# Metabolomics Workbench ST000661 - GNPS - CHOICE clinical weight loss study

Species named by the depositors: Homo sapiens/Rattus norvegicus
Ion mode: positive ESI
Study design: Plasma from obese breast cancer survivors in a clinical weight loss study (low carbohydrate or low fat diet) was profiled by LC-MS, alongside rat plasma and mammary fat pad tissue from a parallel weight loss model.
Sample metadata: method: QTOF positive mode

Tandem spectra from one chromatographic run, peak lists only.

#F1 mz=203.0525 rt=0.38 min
203.054	425
120.968	999
104.994	37

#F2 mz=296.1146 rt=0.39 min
278.148	232
261.150	625
260.144	97
243.133	114
242.127	95
232.139	165
217.117	54
216.111	36
204.117	52
202.095	52
199.112	104
195.992	68
167.086	71
147.077	67
139.915	43
138.939	86
137.941	86
136.938	55
135.081	76
114.895	999
112.897	215
104.105	50

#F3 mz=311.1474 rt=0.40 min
311.149	25
236.915	36
234.919	49
212.972	23
212.870	300
210.873	40
138.939	58
136.940	198
114.894	999
112.896	315

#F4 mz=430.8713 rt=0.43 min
430.871	82
332.894	613
234.917	987
136.941	999

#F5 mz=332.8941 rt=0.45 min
332.895	122
234.918	509
136.941	999

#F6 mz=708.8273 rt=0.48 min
708.826	249
610.852	999
610.798	61
610.769	79
610.729	24
528.847	129
512.874	757
512.790	78
510.927	22
430.870	82
414.903	414
414.755	20
332.894	628
332.818	27
316.949	26
316.920	510
316.836	35
234.916	464
218.945	165
176.880	55
136.942	196

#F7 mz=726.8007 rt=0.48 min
666.757	631
628.892	178
628.854	237
628.820	719
628.755	178
626.852	236
568.802	169
568.778	197
568.756	169
530.836	299
530.764	218
470.821	999
432.868	418
432.845	533
430.870	343
372.827	410
334.892	670
332.898	560
236.915	400
234.915	375
176.876	588
136.941	373

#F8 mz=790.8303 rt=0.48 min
790.832	486
746.779	145
730.836	143
692.852	465
692.806	511
692.719	999
648.868	180
610.906	218
610.826	87
594.874	803
594.799	388
512.877	579
496.915	157
496.888	275
494.936	157
414.900	108
354.787	133
332.890	225
316.924	189
234.917	203
176.872	188
136.945	207

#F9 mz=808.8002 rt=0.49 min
808.803	802
777.859	185
748.773	272
748.748	999
748.680	91
710.821	531
710.782	177
650.778	169
612.869	246
612.847	246
612.815	411
612.771	246
610.842	246
530.822	306
514.871	226
514.831	151
432.839	636
416.871	610
334.887	121
332.908	182
318.921	59
176.876	322

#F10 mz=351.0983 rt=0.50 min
351.101	999
333.244	177
333.213	60
332.960	26
315.236	153
314.226	33
307.032	107
297.217	51
291.103	32
288.892	24
273.226	23
269.187	54
253.116	30
252.921	279
252.834	37
245.189	29
199.144	27
179.061	25
157.100	24
147.115	99
143.086	24
136.943	27

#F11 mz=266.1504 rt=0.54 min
266.151	911
249.145	348
224.143	110
220.134	163
206.159	158
187.114	50
184.071	100
181.013	148
165.106	47
149.063	179
135.081	999
123.057	81
123.021	41
121.068	121
79.055	33
56.051	110

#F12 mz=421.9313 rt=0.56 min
421.928	999
414.220	26
414.201	40
383.970	38
377.933	51
377.264	145
376.257	917
305.901	102
302.185	99
293.180	100

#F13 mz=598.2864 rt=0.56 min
598.289	999
579.906	61
539.218	693
104.115	43
104.107	52

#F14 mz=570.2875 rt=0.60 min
570.287	729
376.261	22
195.036	999
134.979	26
116.969	128

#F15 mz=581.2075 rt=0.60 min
581.207	170
535.297	33
295.125	33
195.036	999
134.977	43
116.971	101

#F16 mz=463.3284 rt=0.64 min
463.329	835
384.967	61
376.258	999
296.980	54
293.177	40
292.201	74
195.036	33
120.092	39
116.970	51
88.080	85

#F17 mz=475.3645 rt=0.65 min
475.363	999
473.845	16
457.324	31
433.223	15
416.210	55
415.209	184
414.202	15
377.258	64
376.290	42
376.258	575
302.182	13
256.964	12
120.092	18
119.088	24
100.115	80
83.087	21
60.084	34
59.064	75

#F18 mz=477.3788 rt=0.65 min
477.377	999
417.222	35
417.178	12
378.267	34
377.263	67
376.289	11
376.262	508
331.039	42
300.203	20
209.128	17
102.129	307
102.091	70
101.074	17

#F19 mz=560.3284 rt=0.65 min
560.334	523
542.319	999
524.313	105
308.091	29
184.074	392
104.109	56

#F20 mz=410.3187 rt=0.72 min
410.319	506
393.298	78
393.257	83
393.233	287
376.258	476
375.290	194
375.243	109
357.278	999
309.174	140
302.186	284
293.182	151
292.202	268
279.161	100
275.179	127
261.148	77
218.131	87
209.129	147
191.118	61
167.034	57
149.023	851
115.083	62
113.133	85

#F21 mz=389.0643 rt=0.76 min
389.065	47
371.054	170
195.036	999
152.990	22
134.979	47
116.969	339

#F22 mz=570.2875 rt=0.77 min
570.285	939
195.036	999
116.969	110

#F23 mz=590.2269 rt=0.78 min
590.226	999
554.210	9
544.201	39
534.164	222
530.113	35
530.063	12
530.035	8
516.195	12
516.095	8
492.121	8
396.078	96
383.963	14
369.184	114
313.123	85
283.117	25
274.085	9
228.046	14
227.044	12
202.049	13
201.047	8
181.026	47
176.009	20

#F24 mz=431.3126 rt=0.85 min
431.311	528
413.311	108
395.297	232
377.281	86
369.266	23
317.255	32
315.124	110
237.084	999
195.037	830
177.131	24
175.149	31
159.119	22
134.977	44
116.969	288

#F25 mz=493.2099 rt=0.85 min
493.210	583
451.164	999
437.155	45
433.154	185
395.103	382
387.195	199
377.094	197
369.186	31
339.039	50
331.131	398
321.031	22
313.131	23
275.066	78
231.079	40
175.013	58
165.034	45
147.020	28

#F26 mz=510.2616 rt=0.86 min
493.212	981
451.165	999
433.155	181
395.102	278
394.090	26
387.193	170
377.092	131
339.036	29
331.130	276
321.029	34
175.015	53
165.031	35

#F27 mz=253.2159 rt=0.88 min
253.217	140
195.036	999
191.177	24
152.990	39
141.092	23
135.116	30
134.981	58
116.968	814
114.954	27
59.064	432

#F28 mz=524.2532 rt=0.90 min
524.254	111
507.226	58
451.163	999
433.151	88
395.102	153
387.191	100
377.091	52
339.040	24
331.130	119

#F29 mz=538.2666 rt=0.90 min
538.267	760
493.210	315
451.162	999
433.149	204
395.101	381
387.193	217
383.166	53
377.103	35
347.088	50
331.148	33
331.131	155
313.116	80
298.209	31
196.042	38
195.035	232
116.972	39

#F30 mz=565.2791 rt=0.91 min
565.280	999
563.494	14
509.215	124
451.162	15
371.054	693
353.040	16
329.008	95
310.995	40
268.950	36
195.036	177
116.969	28
59.065	81

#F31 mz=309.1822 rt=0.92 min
309.184	999
291.230	93
273.138	45
267.166	89
247.110	43
245.096	85
233.064	41
182.132	37
127.094	138
84.083	37
59.065	57

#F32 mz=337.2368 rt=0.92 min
337.232	999
302.150	15
279.101	142
277.192	15
277.159	44
277.026	117
258.960	113
257.056	28
254.152	42
236.141	27
214.951	97
201.046	19
143.119	42
59.070	47

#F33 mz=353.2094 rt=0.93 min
353.213	999
318.251	295
300.241	639
293.124	90
293.003	652
282.230	118
250.996	28
233.000	80
232.985	442
195.046	74
159.116	89
148.891	200
146.872	191
116.967	19
85.039	65

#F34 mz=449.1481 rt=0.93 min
449.150	938
393.084	999
337.022	658
255.000	58
163.011	35
57.075	34

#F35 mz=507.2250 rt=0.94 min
451.202	43
451.169	999
433.152	64
423.958	42
405.951	41
395.098	171
387.194	170
383.969	40
377.083	89
331.131	111
275.061	51
232.985	47
195.036	70
175.015	34
165.029	39

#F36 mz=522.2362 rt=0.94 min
522.243	50
466.182	32
449.149	999
393.086	541
385.156	43
337.025	128
265.108	56
260.999	71

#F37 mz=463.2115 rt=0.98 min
463.214	999
444.986	82
269.142	63
195.039	162
59.075	35
59.064	242

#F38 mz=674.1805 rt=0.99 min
674.180	836
618.012	126
614.156	999
570.175	186
560.159	46
560.136	77
559.139	429
542.137	45
479.956	71
441.987	195
339.901	72

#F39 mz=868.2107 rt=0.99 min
868.209	948
808.192	751
674.178	176
632.179	25
631.185	22
614.160	999
570.175	81
560.140	39
559.153	70

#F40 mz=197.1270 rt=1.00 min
197.124	543
155.125	193
155.114	193
155.094	257
155.081	633
154.972	64
119.084	113
117.973	436
116.968	909
114.954	332
113.073	329
113.037	999
110.025	54
88.940	584

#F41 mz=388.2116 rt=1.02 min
388.206	804
371.229	42
371.200	999
328.084	79
315.137	863
259.072	23
196.042	92
195.044	102
195.034	173
187.013	80
175.013	270
163.074	137
129.054	66
116.974	79

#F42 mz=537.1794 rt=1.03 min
537.181	224
481.168	53
195.036	999
116.979	39
116.970	158

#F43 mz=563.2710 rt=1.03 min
563.276	999
503.187	20
503.018	80
369.059	51
369.042	176
195.035	118
59.071	21
59.064	150

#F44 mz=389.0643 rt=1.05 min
389.064	51
371.054	170
195.036	999
152.988	26
134.979	44
116.969	337

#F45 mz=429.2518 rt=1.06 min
429.246	650
411.335	117
371.056	999
328.999	44
327.079	52
310.996	102
308.964	51
237.084	89
235.206	22
235.093	44
235.069	400
195.036	707
193.026	134
134.977	101
116.968	230
59.071	37
59.063	237

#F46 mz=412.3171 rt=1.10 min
412.321	999
395.315	33
395.262	126
377.310	65
320.261	161
293.000	29
278.095	14
232.983	75
218.131	50
218.031	25
218.017	31
217.017	50
127.109	9
91.059	32
72.084	36

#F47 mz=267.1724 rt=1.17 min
267.172	292
231.217	29
211.108	219
167.083	24
155.046	225
141.073	30
98.986	999
80.975	90
59.060	39

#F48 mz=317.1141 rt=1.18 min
317.117	999
256.985	111
256.967	425
196.953	32

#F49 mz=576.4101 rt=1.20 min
576.405	978
559.408	166
559.385	78
559.371	95
518.342	56
518.320	587
500.319	148
447.262	70
331.269	60
221.141	25
184.073	999
166.060	21
125.001	105
104.110	42

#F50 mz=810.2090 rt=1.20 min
810.207	887
617.183	23
616.176	999
572.190	55

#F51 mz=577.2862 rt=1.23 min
195.034	999
146.981	578
116.970	387
59.074	275
59.068	642

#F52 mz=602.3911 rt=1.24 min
602.392	104
544.339	999
526.333	36
184.073	410

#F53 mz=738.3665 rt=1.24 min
738.364	146
544.338	999
526.331	43
184.073	235

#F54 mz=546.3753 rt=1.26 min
544.615	46
528.336	282
186.078	291
185.077	436
184.074	999
125.000	60
105.111	45
104.109	99
86.098	39

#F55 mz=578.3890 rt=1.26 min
578.388	108
566.320	27
520.339	999
502.326	57
184.073	474

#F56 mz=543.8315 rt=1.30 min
543.828	130
542.322	34
526.330	706
502.337	21
484.253	66
483.245	48
258.110	62
184.075	999
125.002	41
104.110	166
86.099	39

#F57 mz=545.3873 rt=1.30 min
543.615	81
527.332	502
258.111	26
185.077	317
184.075	999
166.064	25
125.002	85
105.113	63
104.110	235
86.099	49

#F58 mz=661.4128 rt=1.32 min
661.417	565
601.265	192
582.298	66
564.326	138
564.308	161
563.819	70
563.310	20
558.185	60
544.370	25
544.338	999
526.336	29
184.075	480
125.004	93
104.109	72

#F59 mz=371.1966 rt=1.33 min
371.200	999
355.075	117
285.010	13
268.946	19
267.013	25
267.001	83
265.017	12
250.972	36
248.980	18
232.986	18
215.082	175
211.047	22
195.037	98
165.047	15
159.036	34
159.021	225
147.117	20
134.983	13
116.970	53
95.052	28
83.054	12
73.050	39

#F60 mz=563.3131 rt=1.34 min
563.313	999
561.517	11
544.336	21
533.777	45
526.357	14
526.327	125
526.267	22
523.213	16
497.194	10
479.188	102
463.189	14
383.187	12
361.272	9
343.196	69
240.100	13
236.983	7
184.074	113
166.063	11
162.942	8
125.001	29
104.109	94
86.100	8

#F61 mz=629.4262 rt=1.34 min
629.426	999
571.362	35
558.353	86
198.094	15
139.017	5
86.098	139
71.078	7

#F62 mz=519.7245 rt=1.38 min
502.334	767
337.283	80
258.113	23
184.076	999
104.108	45

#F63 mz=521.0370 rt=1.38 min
518.714	63
518.687	60
503.331	110
502.329	486
443.256	24
337.276	45
258.108	24
185.077	43
184.075	999
166.063	33
125.002	106
104.110	201
86.099	63
